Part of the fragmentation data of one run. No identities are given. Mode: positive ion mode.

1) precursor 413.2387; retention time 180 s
{"mass_to_charge": [229.157, 230.161, 255.068, 184.076, 187.114, 185.092, 169.098, 239.072, 212.097, 171.147, 229.109, 273.070, 136.074, 199.079, 130.056, 114.040, 171.120, 216.102, 351.105, 214.115, 226.126, 298.121, 183.156, 215.144, 185.144, 141.070, 191.089, 154.005], "rel_int": [999, 185, 129, 98, 92, 88, 83, 80, 75, 71, 66, 61, 60, 58, 58, 57, 57, 57, 54, 50, 50, 50, 49, 48, 46, 45, 45, 45]}

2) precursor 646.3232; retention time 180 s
{"mass_to_charge": [362.173, 245.097, 298.177, 265.123, 171.116, 286.156, 363.176, 364.173, 201.124, 181.097, 153.105, 363.147, 285.153, 301.103, 382.203, 245.043, 646.326, 378.102, 235.098, 224.097, 258.141, 298.127, 229.122, 399.220, 259.133, 512.220, 173.098, 268.139], "rel_int": [999, 412, 278, 249, 222, 206, 147, 135, 132, 118, 116, 113, 112, 107, 96, 94, 80, 78, 76, 73, 72, 71, 69, 68, 66, 66, 66, 64]}

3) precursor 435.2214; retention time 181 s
{"mass_to_charge": [322.137, 225.086, 435.219, 323.141, 138.052, 321.152, 252.086, 173.055, 102.060, 154.055, 357.110, 159.095, 324.160, 225.134, 226.084, 179.082, 150.063, 322.035, 298.182, 186.126, 207.076, 120.083, 214.091, 265.120, 271.078, 416.206, 195.120, 321.105], "rel_int": [999, 342, 254, 153, 102, 62, 59, 52, 50, 45, 45, 44, 43, 42, 41, 41, 40, 40, 38, 38, 38, 37, 37, 35, 34, 34, 33, 33]}

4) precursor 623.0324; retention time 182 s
{"mass_to_charge": [540.008, 623.034, 477.989, 558.014, 475.994, 455.987, 393.969, 415.974, 331.953, 413.976, 541.010, 289.942, 457.983, 351.962, 559.022, 291.937, 287.945, 329.953, 395.971, 373.964, 290.932, 125.998, 354.948, 311.951, 333.952, 478.964, 353.955, 269.943], "rel_int": [999, 939, 407, 367, 244, 233, 205, 156, 134, 111, 97, 95, 85, 84, 70, 67, 60, 58, 56, 55, 49, 47, 46, 46, 46, 44, 44, 42]}

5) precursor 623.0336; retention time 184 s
{"mass_to_charge": [540.008, 623.032, 477.990, 558.018, 393.972, 475.993, 455.987, 415.967, 413.978, 331.953, 541.007, 289.943, 351.963, 457.982, 290.929, 291.936, 352.942, 373.968, 329.960, 353.958, 559.020, 333.954, 287.948, 247.928, 354.946, 394.974, 125.996, 311.946], "rel_int": [999, 943, 458, 395, 261, 224, 194, 179, 161, 142, 141, 87, 86, 73, 71, 68, 66, 66, 58, 57, 55, 52, 51, 47, 45, 45, 43, 42]}

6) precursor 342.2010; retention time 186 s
{"mass_to_charge": [183.115, 138.091, 184.114, 155.124, 132.102, 198.131, 327.078, 129.067, 197.129, 195.088, 154.049, 152.108, 161.076, 155.072, 220.109, 162.056, 282.176, 163.092, 202.037, 139.101, 213.056, 149.032, 182.040, 237.120, 113.078, 185.118, 133.101, 144.099], "rel_int": [999, 197, 113, 102, 92, 85, 74, 59, 59, 58, 58, 52, 52, 51, 50, 50, 50, 48, 46, 46, 45, 43, 41, 40, 39, 39, 39, 39]}

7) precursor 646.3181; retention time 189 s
{"mass_to_charge": [362.171, 245.094, 265.123, 298.177, 201.126, 153.110, 246.100, 245.060, 364.175, 363.168, 171.107, 129.107, 344.148, 442.124, 285.156, 365.173, 285.100, 263.111, 187.110, 219.099, 370.129, 219.136, 183.148, 267.115, 246.069, 187.074, 442.161, 325.081], "rel_int": [999, 394, 387, 266, 235, 192, 146, 143, 135, 133, 128, 105, 105, 104, 101, 99, 94, 88, 88, 85, 85, 82, 81, 80, 79, 77, 77, 76]}

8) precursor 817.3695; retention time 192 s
{"mass_to_charge": [129.106, 817.376, 240.135, 374.135, 245.078, 187.109, 315.204, 444.252, 613.279, 130.107, 258.145, 231.111, 475.159, 258.121, 102.059, 195.115, 259.107, 361.140, 504.184, 212.103, 120.084, 203.105, 259.081, 355.110, 201.128, 357.070, 415.025, 188.112], "rel_int": [999, 677, 423, 317, 310, 260, 163, 160, 149, 122, 110, 107, 103, 103, 102, 95, 92, 92, 88, 83, 80, 80, 79, 79, 74, 73, 73, 72]}

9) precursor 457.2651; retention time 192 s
{"mass_to_charge": [197.130, 225.128, 215.139, 233.154, 120.067, 198.130, 141.067, 229.149, 116.078, 213.094, 199.183, 226.128, 136.083, 185.172, 225.078, 187.144, 102.056, 200.141, 183.114, 216.140, 171.084, 310.224, 439.240, 317.187, 129.102, 185.096, 110.076, 198.071], "rel_int": [999, 178, 141, 119, 103, 94, 88, 62, 59, 58, 58, 57, 56, 50, 48, 47, 46, 43, 43, 40, 38, 35, 35, 33, 33, 33, 32, 32]}

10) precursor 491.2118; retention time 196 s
{"mass_to_charge": [120.082, 166.089, 279.128, 199.073, 185.166, 187.109, 227.061, 136.078, 181.063, 280.128, 298.143, 198.118, 185.103, 121.087, 216.123, 213.162, 182.074, 115.091, 201.125, 215.137, 167.089, 169.138, 229.120, 141.106, 136.045, 140.064, 132.108, 291.154], "rel_int": [999, 512, 297, 255, 208, 208, 201, 188, 177, 144, 135, 126, 119, 116, 112, 110, 107, 100, 97, 97, 90, 88, 83, 80, 77, 77, 72, 72]}

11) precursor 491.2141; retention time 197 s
{"mass_to_charge": [120.085, 166.088, 181.059, 229.120, 187.114, 217.083, 199.067, 201.131, 279.133, 136.077, 231.113, 121.084, 213.164, 227.070, 216.124, 217.120, 378.100, 225.095, 173.095, 186.088, 167.086, 212.134, 130.091, 131.056, 143.124, 245.121, 245.090, 177.076], "rel_int": [999, 581, 378, 258, 237, 199, 187, 178, 178, 176, 162, 160, 155, 155, 152, 150, 145, 139, 132, 128, 125, 120, 117, 116, 111, 109, 107, 104]}

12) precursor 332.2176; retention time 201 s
{"mass_to_charge": [173.129, 263.138, 187.146, 173.074, 128.110, 120.085, 255.066, 141.106, 146.066, 149.064, 233.158, 169.079, 173.100, 129.099, 169.132, 116.074, 187.113, 215.144, 136.085, 185.169, 174.131, 205.104, 175.107, 153.070, 296.100, 185.111, 128.071, 235.106], "rel_int": [999, 763, 378, 202, 176, 166, 148, 137, 125, 123, 120, 118, 114, 105, 105, 102, 97, 97, 85, 85, 84, 83, 83, 81, 81, 77, 74, 73]}

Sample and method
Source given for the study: animalia
MS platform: maXis
Preparation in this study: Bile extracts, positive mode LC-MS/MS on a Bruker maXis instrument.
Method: positive mode LC-MS/MS, maXis
Material: bile
Data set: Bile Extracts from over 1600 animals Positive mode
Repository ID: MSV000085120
